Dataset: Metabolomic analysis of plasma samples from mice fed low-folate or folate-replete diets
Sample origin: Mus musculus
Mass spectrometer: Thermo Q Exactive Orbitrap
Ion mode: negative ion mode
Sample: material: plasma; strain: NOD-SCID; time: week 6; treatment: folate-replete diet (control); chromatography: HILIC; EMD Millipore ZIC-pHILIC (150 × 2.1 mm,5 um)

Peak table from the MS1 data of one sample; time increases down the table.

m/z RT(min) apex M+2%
435.349 1.76 2.0e5 -
239.202 1.76 1.9e5 -
417.338 1.76 1.8e5 -
179.072 1.76 1.6e5 -
265.181 1.76 1.5e5 -
79.957 1.76 1.3e5 -
281.373 1.76 1.2e5 -
529.285 1.76 1.1e5 -
94.180 1.76 8.6e4 -
520.410 1.76 8.5e4 -
209.155 1.77 4.1e5 -
239.060 1.77 3.7e5 -
248.081 1.77 3.6e5 -
461.328 1.77 3.4e5 -
213.186 1.77 3.2e5 -
223.029 1.77 3.0e5 -
205.160 1.77 2.8e5 -
208.147 1.77 2.4e5 -
319.229 1.77 2.2e5 -
232.176 1.77 2.1e5 -
598.375 1.77 1.8e5 -
467.375 1.77 1.8e5 -
459.313 1.77 1.7e5 -
264.161 1.77 1.7e5 -
231.670 1.77 1.5e5 -
283.252 1.77 1.4e5 -
218.179 1.77 1.4e5 -
464.347 1.77 1.3e5 -
431.318 1.77 1.1e5 -
222.163 1.79 4.3e5 -
249.186 1.79 3.6e5 -
483.252 1.79 3.5e5 -
267.197 1.79 3.4e5 -
368.290 1.79 2.5e5 -
415.286 1.79 2.5e5 -
515.306 1.79 2.4e5 -
231.168 1.79 2.2e5 -
377.271 1.79 1.8e5 -
462.274 1.79 1.7e5 -
603.464 1.79 1.6e5 -
392.290 1.79 1.5e5 -
508.259 1.79 1.5e5 -
507.253 1.79 1.5e5 -
599.321 1.79 1.1e5 -
567.331 1.79 1.1e5 -
279.112 1.79 1.0e5 -
469.366 1.81 3.9e5 -
223.134 1.81 3.9e5 -
269.213 1.81 3.7e5 -
496.275 1.81 3.4e5 -
377.201 1.81 2.7e5 -
293.213 1.81 2.6e5 -
289.054 1.81 2.0e5 -
242.177 1.81 2.0e5 -
235.134 1.81 1.9e5 -
196.147 1.81 1.8e5 -
300.976 1.81 1.8e5 -
246.191 1.81 1.6e5 -
263.166 1.81 1.5e5 -
420.321 1.81 1.2e5 -
423.253 1.81 1.2e5 -
255.127 1.81 1.0e5 -
297.146 1.81 1.0e5 -
255.197 1.81 8.7e4 -
221.155 1.83 4.5e5 -
132.868 1.83 3.2e5 -
365.271 1.83 2.3e5 -
211.171 1.83 2.2e5 -
363.255 1.83 2.2e5 -
497.278 1.83 2.1e5 -
240.161 1.83 2.1e5 -
610.376 1.83 1.9e5 -
539.233 1.83 1.6e5 -
433.297 1.83 1.6e5 -
233.155 1.83 1.2e5 -
275.024 1.83 1.1e5 -
328.163 1.83 1.1e5 -
257.213 1.83 1.1e5 -
522.357 1.85 4.2e5 -
193.091 1.85 4.0e5 -
300.995 1.85 3.5e5 -
269.140 1.85 3.3e5 -
389.271 1.85 3.2e5 -
209.119 1.85 2.9e5 -
313.239 1.85 2.0e5 -
574.317 1.85 1.7e5 -
310.906 1.85 1.7e5 -
956.606 1.85 1.6e5 -
361.240 1.85 1.6e5 -
272.097 1.85 1.6e5 -
79.957 1.85 1.5e5 -
243.197 1.85 1.2e5 -
475.307 1.85 1.2e5 -
493.314 1.85 1.0e5 -
215.166 1.87 3.0e5 -
315.049 1.87 2.6e5 -
226.182 1.87 2.3e5 -
305.049 1.87 1.9e5 -
952.576 1.87 1.7e5 -
571.348 1.87 1.7e5 -
227.166 1.87 1.6e5 -
249.150 1.87 1.4e5 -
353.235 1.87 1.1e5 -
757.563 1.87 1.1e5 -
180.019 1.89 4.1e5 -
213.150 1.89 3.7e5 -
566.328 1.89 3.3e5 -
602.312 1.89 3.3e5 -
630.338 1.89 3.3e5 -
251.129 1.89 2.5e5 -
187.134 1.89 2.4e5 -
449.329 1.89 2.0e5 -
270.171 1.89 1.9e5 -
932.604 1.89 1.9e5 -
904.575 1.89 1.8e5 -
503.302 1.89 1.7e5 -
930.587 1.89 1.6e5 -
253.181 1.89 1.5e5 -
540.331 1.89 1.5e5 -
78.958 1.89 1.4e5 -
207.140 1.89 1.1e5 -
226.146 1.91 4.0e5 -
468.251 1.91 3.7e5 -
484.260 1.91 3.6e5 -
337.239 1.91 3.1e5 -
411.243 1.91 3.1e5 -
550.316 1.91 3.0e5 -
928.574 1.91 2.9e5 -
455.220 1.91 1.8e5 -
523.361 1.91 1.6e5 -
587.367 1.91 1.5e5 -
564.333 1.91 1.2e5 -
279.161 1.91 1.1e5 -
581.397 1.91 1.1e5 -
109.975 1.91 7.5e4 -
96.969 1.91 7.0e4 -
488.279 1.93 4.2e5 -
570.344 1.93 3.6e5 -
520.342 1.93 3.5e5 -
211.134 1.93 3.1e5 -
149.098 1.93 2.9e5 -
318.058 1.93 2.7e5 -
171.983 1.93 2.5e5 -
365.141 1.93 2.0e5 -
181.124 1.93 1.7e5 -
504.309 1.93 1.4e5 -
379.235 1.93 1.4e5 -
136.017 1.93 1.0e5 -
419.354 1.93 1.0e5 -
492.311 1.95 3.3e5 -
278.226 1.95 3.3e5 -
179.092 1.95 3.0e5 -
149.010 1.95 2.9e5 -
79.957 1.95 2.6e5 -
149.134 1.95 2.0e5 -
275.187 1.95 1.7e5 -
568.328 1.95 1.7e5 -
166.041 1.95 1.7e5 -
954.590 1.95 1.6e5 -
327.255 1.95 1.5e5 -
163.124 1.95 1.4e5 -
262.145 1.95 1.2e5 -
595.291 1.95 1.1e5 -
346.017 1.95 1.1e5 -
74.991 1.95 9.3e4 -
542.347 1.95 9.1e4 -
578.312 1.97 4.4e5 -
110.976 1.97 3.3e5 -
162.116 1.97 3.0e5 -
556.283 1.97 2.2e5 -
250.065 1.97 2.1e5 -
929.577 1.97 1.6e5 -
542.310 1.97 1.6e5 -
156.116 1.97 1.4e5 -
603.315 1.97 1.3e5 -
91.066 1.97 1.2e5 -
942.591 1.97 1.2e5 -
78.959 1.97 1.2e5 -
433.253 1.97 9.8e4 -
343.192 1.97 9.2e4 -
96.287 1.97 7.2e4 -
222.114 1.99 4.3e5 -
318.022 1.99 4.3e5 -
339.689 1.99 2.9e5 -
431.220 1.99 2.0e5 -
490.295 1.99 1.9e5 -
320.019 1.99 1.7e5 -
333.208 1.99 1.6e5 -
528.295 1.99 1.6e5 -
233.076 1.99 1.6e5 -
345.157 1.99 1.6e5 -
125.001 1.99 1.4e5 -
177.093 1.99 1.2e5 -
568.364 1.99 1.2e5 -
554.348 1.99 1.1e5 -
296.086 1.99 9.0e4 -
325.239 2.00 4.1e5 -
407.221 2.00 2.8e5 -
224.130 2.00 2.5e5 -
256.192 2.00 1.9e5 -
311.187 2.00 1.8e5 -
121.102 2.00 1.8e5 -
419.258 2.00 1.8e5 -
323.224 2.00 1.5e5 -
346.212 2.00 1.1e5 -
214.182 2.00 1.1e5 -
201.023 2.00 9.9e4 -
311.224 2.02 4.2e5 -
231.161 2.02 4.1e5 -
512.269 2.02 3.3e5 -
147.118 2.02 3.2e5 -
125.900 2.02 2.2e5 -
237.081 2.02 1.7e5 -
369.157 2.02 1.3e5 -
248.130 2.02 1.2e5 -
203.129 2.02 1.1e5 -
168.082 2.02 1.0e5 -
235.122 2.02 6.2e4 -
187.089 2.04 4.3e5 -
321.208 2.04 1.7e5 -
725.515 2.04 1.1e5 -
170.119 2.04 9.8e4 -
143.072 2.04 9.0e4 -
94.069 2.04 9.0e4 -
160.066 2.06 1.8e5 -
379.142 2.06 9.6e4 -
217.018 2.06 8.7e4 -
211.098 2.06 8.2e4 -
291.627 2.08 4.5e5 -
213.093 2.08 3.9e5 -
321.193 2.08 3.1e5 -
583.258 2.08 3.0e5 -
187.098 2.08 2.4e5 -
209.056 2.08 2.2e5 -
154.100 2.08 2.0e5 -
425.232 2.08 1.5e5 -
243.174 2.08 1.3e5 -
229.145 2.08 1.2e5 -
239.049 2.08 1.0e5 -
209.130 2.08 9.2e4 -
248.974 2.08 8.5e4 -
341.234 2.08 8.0e4 -
307.192 2.10 2.3e5 -
225.150 2.10 2.2e5 -
329.028 2.10 2.0e5 -
197.119 2.10 9.6e4 -
153.092 2.10 9.0e4 -
250.055 2.10 8.6e4 -
214.833 2.10 7.4e4 -
297.208 2.12 3.4e5 -
305.144 2.12 3.3e5 -
142.100 2.12 2.5e5 -
79.957 2.12 2.4e5 -
315.049 2.12 2.0e5 -
306.020 2.12 2.0e5 -
415.199 2.12 1.6e5 -
304.042 2.12 1.4e5 -
263.202 2.12 1.1e5 -
363.219 2.12 9.9e4 -
343.214 2.12 6.1e4 -
245.140 2.14 2.1e5 -
249.071 2.14 2.0e5 -
148.100 2.14 1.9e5 -
147.092 2.14 1.7e5 -
169.088 2.14 1.5e5 -
195.030 2.14 1.3e5 -
271.086 2.14 1.2e5 -
348.033 2.14 1.1e5 -
179.065 2.14 1.1e5 -
161.073 2.14 7.4e4 -
246.114 2.16 4.4e5 -
212.130 2.16 4.0e5 -
221.038 2.16 3.5e5 -
358.170 2.16 3.5e5 -
173.119 2.16 3.0e5 -
331.192 2.16 2.3e5 -
298.979 2.16 2.1e5 -
196.098 2.16 1.8e5 -
252.080 2.16 1.7e5 -
344.209 2.16 1.3e5 -
353.235 2.16 9.5e4 -
181.088 2.16 9.0e4 -
109.041 2.16 8.4e4 -
111.045 2.16 7.3e4 -
113.061 2.16 6.9e4 -
240.125 2.16 6.8e4 -
249.187 2.18 4.3e5 -
237.187 2.18 4.2e5 -
297.171 2.18 3.9e5 -
251.086 2.18 3.9e5 -
153.020 2.18 3.6e5 -
183.103 2.18 3.1e5 -
127.077 2.18 3.0e5 -
271.192 2.18 3.0e5 -
335.224 2.18 2.8e5 -
134.085 2.18 2.7e5 -
145.087 2.18 2.1e5 -
295.123 2.18 1.7e5 -
273.171 2.18 1.5e5 -
337.133 2.18 1.5e5 -
199.134 2.18 1.5e5 -
99.009 2.18 1.5e5 -
299.187 2.18 1.5e5 -
175.098 2.18 1.5e5 -
347.155 2.18 1.5e5 -
154.088 2.18 1.3e5 -
376.227 2.18 1.3e5 -
185.082 2.18 1.3e5 -
313.203 2.18 1.3e5 -
216.125 2.18 1.3e5 -
295.156 2.18 1.3e5 -
325.203 2.18 1.3e5 -
327.219 2.18 1.1e5 -
199.098 2.18 1.0e5 -
323.188 2.18 9.8e4 -
347.224 2.18 9.0e4 -
189.114 2.18 9.0e4 -
300.977 2.18 7.8e4 -
258.172 2.20 3.0e5 -
193.036 2.20 2.7e5 -
256.156 2.20 2.5e5 -
237.134 2.20 2.4e5 -
380.258 2.20 2.4e5 -
429.178 2.20 2.3e5 -
277.112 2.20 2.2e5 -
267.124 2.20 2.1e5 -
246.099 2.20 2.1e5 -
393.266 2.20 1.9e5 -
491.339 2.20 1.9e5 -
909.470 2.20 1.9e5 -
163.041 2.20 1.8e5 -
163.077 2.20 1.8e5 -
825.740 2.20 1.8e5 -
214.085 2.20 1.7e5 -
279.161 2.20 1.7e5 -
242.141 2.20 1.6e5 -
125.900 2.20 1.6e5 -
285.171 2.20 1.4e5 -
271.156 2.20 1.1e5 -
246.208 2.20 1.0e5 -
227.130 2.20 8.8e4 -
323.093 2.20 7.0e4 -
155.072 2.20 7.0e4 -
243.161 2.22 2.2e5 -
167.035 2.22 2.1e5 -
400.199 2.22 1.5e5 -
505.318 2.22 1.1e5 -
261.135 2.22 7.4e4 -
213.077 2.22 5.6e4 -
202.109 2.24 3.2e5 -
181.018 2.25 8.1e4 -
216.110 2.25 6.3e4 -
152.036 2.25 5.0e4 -
182.046 2.27 3.1e5 -
321.148 2.27 2.6e5 -
242.050 2.27 2.5e5 -
207.013 2.27 1.4e5 -
226.018 2.27 1.2e5 -
191.020 2.27 7.9e4 -
235.980 2.27 7.8e4 -
129.051 2.27 5.6e4 -
431.219 2.27 5.4e4 -
295.131 2.29 2.1e5 -
238.065 2.29 8.6e4 -
197.049 2.29 6.3e4 -
294.135 2.29 5.9e4 -
176.987 2.31 9.4e4 -
95.025 2.31 4.7e4 -
474.148 2.31 4.1e4 -
208.066 2.33 1.2e5 -
232.024 2.33 8.3e4 -
129.061 2.33 5.9e4 -
766.544 2.33 4.2e4 -
236.049 2.35 3.2e5 30
132.046 2.35 5.7e4 -
341.198 2.35 4.8e4 -
195.906 2.35 3.8e4 -
700.504 2.35 3.6e4 -
128.072 2.35 3.5e4 -
203.003 2.37 2.2e5 -
116.929 2.37 1.5e5 -
146.025 2.37 1.5e5 -
199.007 2.37 1.3e5 -
390.054 2.37 8.0e4 -
125.900 2.39 1.2e5 -
213.964 2.39 1.0e5 -
93.035 2.41 3.5e5 -
123.057 2.41 1.2e5 -
220.078 2.41 5.3e4 -
172.930 2.41 5.1e4 -
742.542 2.43 4.2e4 -
173.991 2.47 3.0e5 -
149.001 2.47 2.2e5 -
586.118 2.47 7.8e4 -
137.025 2.47 7.3e4 -
125.061 2.47 4.5e4 -
241.977 2.47 4.2e4 -
164.036 2.47 3.7e4 -
298.048 2.47 3.5e4 -
79.957 2.49 1.6e5 -
